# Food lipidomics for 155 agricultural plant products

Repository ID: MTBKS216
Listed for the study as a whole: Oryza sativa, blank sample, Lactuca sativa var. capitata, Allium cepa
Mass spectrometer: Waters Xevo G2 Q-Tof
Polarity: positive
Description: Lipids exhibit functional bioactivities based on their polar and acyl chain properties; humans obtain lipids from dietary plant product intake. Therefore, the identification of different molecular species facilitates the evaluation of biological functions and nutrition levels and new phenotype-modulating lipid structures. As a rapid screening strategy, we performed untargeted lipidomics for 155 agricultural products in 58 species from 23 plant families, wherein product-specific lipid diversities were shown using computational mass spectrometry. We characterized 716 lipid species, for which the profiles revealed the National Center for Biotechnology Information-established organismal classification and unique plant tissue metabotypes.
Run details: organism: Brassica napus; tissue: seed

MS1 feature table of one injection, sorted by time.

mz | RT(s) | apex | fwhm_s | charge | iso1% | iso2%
901.782 | 438 | 5.7e2 | 2 | - | - | -
972.758 | 438 | 5.1e2 | 3 | - | - | -
166.959 | 438 | 4.6e2 | 6 | - | - | -
867.710 | 438 | 4.0e2 | 2 | - | - | -
928.774 | 438 | 3.3e2 | 2 | - | - | -
188.955 | 438 | 1.8e3 | 2 | - | - | -
984.818 | 438 | 1.7e3 | 5 | 1 | 73 | -
994.814 | 438 | 1.1e3 | 6 | - | - | -
171.154 | 438 | 1.1e3 | 4 | - | - | -
980.807 | 438 | 9.9e2 | 8 | - | - | -
198.160 | 438 | 9.8e2 | 2 | - | - | -
144.983 | 438 | 8.2e2 | 5 | - | - | -
983.815 | 438 | 6.2e2 | 4 | - | - | -
953.777 | 438 | 6.2e2 | 2 | - | - | -
1041.918 | 438 | 5.1e2 | 3 | - | - | -
428.371 | 438 | 4.5e2 | 2 | - | - | -
1017.781 | 438 | 4.1e2 | 5 | - | - | -
157.131 | 438 | 3.9e2 | 5 | - | - | -
694.604 | 438 | 3.7e2 | 3 | - | - | -
1075.890 | 438 | 3.5e2 | 3 | - | - | -
995.827 | 438 | 1.5e3 | 6 | - | - | -
371.312 | 438 | 1.3e3 | 4 | - | - | -
985.812 | 438 | 9.6e2 | 4 | - | - | -
1034.862 | 438 | 8.7e2 | 2 | - | - | -
712.632 | 438 | 6.2e2 | 4 | - | - | -
943.733 | 438 | 6.0e2 | 2 | - | - | -
1028.841 | 438 | 5.9e2 | 4 | - | - | -
982.819 | 438 | 5.9e2 | 3 | - | - | -
1019.911 | 438 | 5.2e2 | 5 | - | - | -
393.285 | 438 | 4.9e2 | 4 | - | - | -
932.782 | 438 | 3.7e2 | 2 | - | - | -
1030.879 | 439 | 1.1e3 | 3 | 1 | 61 | -
519.282 | 439 | 3.3e2 | 3 | - | - | -
1041.873 | 439 | 1.7e3 | 2 | - | - | -
1056.904 | 439 | 1.6e3 | 4 | 1 | 64 | -
991.866 | 439 | 1.6e3 | 7 | - | - | -
1056.863 | 439 | 1.6e3 | 8 | - | - | -
1044.909 | 439 | 1.5e3 | 3 | 1 | 44 | -
993.804 | 439 | 1.2e3 | 7 | - | - | -
696.621 | 439 | 8.1e2 | 3 | - | - | -
812.647 | 439 | 6.8e2 | 3 | 1 | 74 | -
1032.897 | 439 | 5.3e2 | 5 | - | - | -
931.808 | 439 | 4.9e2 | 4 | - | - | -
952.797 | 439 | 4.3e2 | 3 | - | - | -
948.775 | 439 | 3.7e2 | 3 | - | - | -
146.979 | 439 | 3.5e2 | 4 | - | - | -
1015.855 | 440 | 1.3e3 | 4 | - | - | -
892.790 | 440 | 1.1e3 | 4 | - | - | -
1029.895 | 440 | 7.2e2 | 3 | - | - | -
237.171 | 440 | 7.1e2 | 4 | - | - | -
1084.934 | 440 | 3.5e2 | 3 | - | - | -
1027.875 | 440 | 3.4e2 | 4 | - | - | -
164.956 | 441 | 4.0e2 | 6 | - | - | -
1064.858 | 441 | 4.0e2 | 3 | - | - | -
279.159 | 441 | 1.1e3 | 13 | - | - | -
692.596 | 441 | 1.1e3 | 5 | 1 | 62 | -
902.780 | 441 | 7.6e2 | 2 | - | - | -
959.808 | 441 | 7.3e2 | 4 | - | - | -
1038.842 | 441 | 5.8e2 | 4 | - | - | -
1075.912 | 441 | 5.6e2 | 1 | - | - | -
1055.887 | 441 | 5.2e2 | 4 | - | - | -
921.751 | 441 | 5.0e2 | 5 | - | - | -
934.805 | 441 | 4.9e2 | 4 | - | - | -
976.843 | 441 | 4.3e2 | 3 | - | - | -
125.931 | 441 | 3.5e2 | 10 | - | - | -
893.821 | 441 | 3.5e2 | 2 | - | - | -
164.961 | 441 | 3.5e2 | 6 | - | - | -
904.788 | 441 | 1.3e3 | 2 | - | - | -
812.668 | 441 | 1.1e3 | 5 | - | - | -
195.122 | 441 | 7.4e2 | 4 | - | - | -
111.093 | 441 | 6.4e2 | 5 | - | - | -
1046.847 | 441 | 3.2e2 | 4 | - | - | -
1056.879 | 441 | 1.3e3 | 6 | - | - | -
1013.820 | 441 | 1.0e3 | 2 | - | - | -
1029.864 | 441 | 7.6e2 | 2 | - | - | -
477.361 | 441 | 7.5e2 | 1 | - | - | -
868.710 | 441 | 6.5e2 | 2 | - | - | -
444.409 | 441 | 6.2e2 | 3 | - | - | -
959.837 | 441 | 6.2e2 | 3 | - | - | -
867.719 | 441 | 6.1e2 | 3 | - | - | -
881.744 | 441 | 5.1e2 | 2 | 1 | 77 | -
151.092 | 442 | 1.1e3 | 3 | - | - | -
960.810 | 442 | 1.1e3 | 3 | - | - | -
996.826 | 442 | 1.0e3 | 5 | - | - | -
980.828 | 442 | 8.7e2 | 4 | - | - | -
1045.871 | 442 | 7.2e2 | 5 | - | - | -
130.157 | 442 | 5.3e2 | 6 | - | - | -
901.739 | 442 | 4.5e2 | 3 | - | - | -
955.824 | 442 | 4.4e2 | 6 | - | - | -
897.752 | 442 | 3.7e2 | 2 | - | - | -
228.197 | 442 | 1.7e3 | 10 | - | - | -
932.789 | 442 | 8.1e2 | 2 | - | - | -
900.765 | 442 | 7.8e2 | 4 | 1 | 88 | -
905.802 | 442 | 7.0e2 | 4 | - | - | -
1062.923 | 442 | 6.8e2 | 2 | - | - | -
1015.872 | 442 | 1.6e3 | 6 | - | - | -
903.772 | 442 | 1.5e3 | 5 | - | - | -
814.687 | 442 | 9.5e2 | 6 | 1 | 50 | -
995.855 | 442 | 8.5e2 | 6 | - | - | -
957.834 | 442 | 7.9e2 | 2 | - | - | -
971.830 | 442 | 6.4e2 | 1 | - | - | -
956.825 | 442 | 6.2e2 | 5 | - | - | -
237.174 | 442 | 6.1e2 | 3 | - | - | -
1005.840 | 442 | 6.0e2 | 2 | - | - | -
940.782 | 443 | 1.7e3 | 4 | - | - | -
1039.863 | 443 | 1.3e3 | 10 | - | - | -
1008.860 | 443 | 9.8e2 | 1 | - | - | -
958.786 | 443 | 8.2e2 | 7 | - | - | -
905.777 | 443 | 6.6e2 | 2 | - | - | -
171.131 | 443 | 6.4e2 | 2 | - | - | -
139.050 | 443 | 5.0e2 | 7 | - | - | -
384.344 | 443 | 3.9e2 | 2 | - | - | -
895.674 | 443 | 3.3e2 | 4 | - | - | -
958.807 | 443 | 1.4e3 | 5 | - | - | -
151.096 | 443 | 1.2e3 | 2 | - | - | -
1074.874 | 443 | 1.1e3 | 3 | - | - | -
117.092 | 443 | 4.1e2 | 6 | - | - | -
906.796 | 443 | 4.0e2 | 2 | - | - | -
932.747 | 443 | 3.9e2 | 4 | - | - | -
293.174 | 443 | 3.9e2 | 4 | - | - | -
421.319 | 443 | 3.5e2 | 5 | - | - | -
966.840 | 443 | 1.7e3 | 2 | - | - | -
1018.865 | 443 | 1.3e3 | 2 | - | - | -
338.346 | 443 | 5.9e2 | 4 | - | - | -
808.680 | 443 | 5.3e2 | 2 | - | - | -
950.798 | 443 | 3.6e2 | 6 | - | - | -
1035.878 | 443 | 3.6e2 | 2 | - | - | -
749.616 | 444 | 1.6e3 | 4 | - | - | -
902.766 | 444 | 1.3e3 | 3 | - | - | -
973.785 | 444 | 8.1e2 | 2 | - | - | -
961.832 | 444 | 8.0e2 | 3 | - | - | -
400.345 | 444 | 5.4e2 | 5 | - | - | -
1049.872 | 444 | 4.0e2 | 5 | - | - | -
908.793 | 444 | 3.8e2 | 2 | - | - | -
994.890 | 444 | 3.6e2 | 10 | - | - | -
923.749 | 444 | 3.4e2 | 2 | - | - | -
739.680 | 444 | 3.3e2 | 4 | - | - | -
931.764 | 444 | 1.1e3 | 4 | - | - | -
279.156 | 444 | 1.1e3 | 15 | - | - | -
428.375 | 444 | 6.5e2 | 6 | - | - | -
858.560 | 444 | 4.6e2 | 5 | - | - | -
997.832 | 444 | 4.1e2 | 8 | - | - | -
1049.907 | 444 | 4.0e2 | 6 | - | - | -
930.800 | 445 | 1.9e3 | 10 | - | - | -
207.160 | 445 | 9.0e2 | 9 | - | - | -
371.325 | 445 | 6.7e2 | 4 | - | - | -
626.593 | 445 | 6.5e2 | 4 | - | - | -
1099.920 | 445 | 5.0e2 | 4 | - | - | -
692.620 | 445 | 4.8e2 | 4 | - | - | -
1057.920 | 445 | 3.6e2 | 4 | - | - | -
984.820 | 445 | 1.5e3 | 3 | - | - | -
519.292 | 445 | 8.9e2 | 3 | - | - | -
1065.853 | 445 | 5.8e2 | 7 | 1 | 94 | -
1038.858 | 446 | 1.7e3 | 3 | 1 | 59 | -
1045.909 | 446 | 1.1e3 | 4 | - | - | -
894.724 | 446 | 8.2e2 | 5 | - | - | -
949.796 | 446 | 7.6e2 | 4 | - | - | -
933.792 | 446 | 6.6e2 | 12 | - | - | -
907.792 | 446 | 5.4e2 | 6 | - | - | -
416.368 | 446 | 4.5e2 | 5 | - | - | -
1009.856 | 446 | 4.1e2 | 3 | - | - | -
910.695 | 446 | 3.9e2 | 4 | - | - | -
909.686 | 446 | 3.9e2 | 4 | - | - | -
992.892 | 446 | 1.3e3 | 4 | 1 | 96 | -
960.803 | 446 | 1.1e3 | 2 | - | - | -
338.341 | 446 | 5.8e2 | 20 | - | - | -
1062.872 | 446 | 5.4e2 | 3 | - | - | -
444.396 | 446 | 4.9e2 | 11 | - | - | -
146.983 | 446 | 4.4e2 | 7 | - | - | -
987.850 | 446 | 3.9e2 | 5 | - | - | -
298.258 | 446 | 3.6e2 | 5 | - | - | -
927.785 | 447 | 5.6e2 | 7 | - | - | -
517.299 | 447 | 5.6e2 | 5 | - | - | -
878.737 | 447 | 4.8e2 | 5 | - | - | -
400.353 | 447 | 1.0e3 | 4 | - | - | -
877.752 | 447 | 6.9e2 | 5 | - | - | -
309.228 | 447 | 6.5e2 | 6 | - | - | -
418.238 | 447 | 5.8e2 | 14 | - | - | -
267.148 | 447 | 4.9e2 | 12 | - | - | -
1031.878 | 447 | 4.7e2 | 5 | - | - | -
935.786 | 447 | 4.6e2 | 3 | - | - | -
698.649 | 447 | 4.0e2 | 7 | - | - | -
1033.896 | 447 | 3.9e2 | 5 | - | - | -
413.267 | 447 | 3.9e2 | 6 | - | - | -
981.847 | 447 | 3.8e2 | 3 | - | - | -
675.625 | 447 | 3.6e2 | 6 | - | - | -
298.274 | 448 | 1.1e3 | 4 | - | - | -
964.804 | 448 | 8.7e2 | 8 | - | - | -
919.725 | 448 | 7.9e2 | 9 | - | - | -
1023.836 | 448 | 7.6e2 | 3 | - | - | -
892.803 | 448 | 6.6e2 | 6 | - | - | -
395.363 | 449 | 1.7e3 | 7 | - | - | -
397.381 | 449 | 1.6e3 | 5 | - | - | -
934.797 | 449 | 1.3e3 | 10 | - | - | -
876.765 | 449 | 1.1e3 | 8 | 1 | 59 | -
399.359 | 449 | 8.6e2 | 6 | - | - | -
882.729 | 449 | 8.5e2 | 8 | - | - | -
1075.894 | 449 | 7.0e2 | 8 | - | - | -
111.090 | 449 | 6.0e2 | 6 | - | - | -
904.799 | 449 | 5.3e2 | 6 | - | - | -
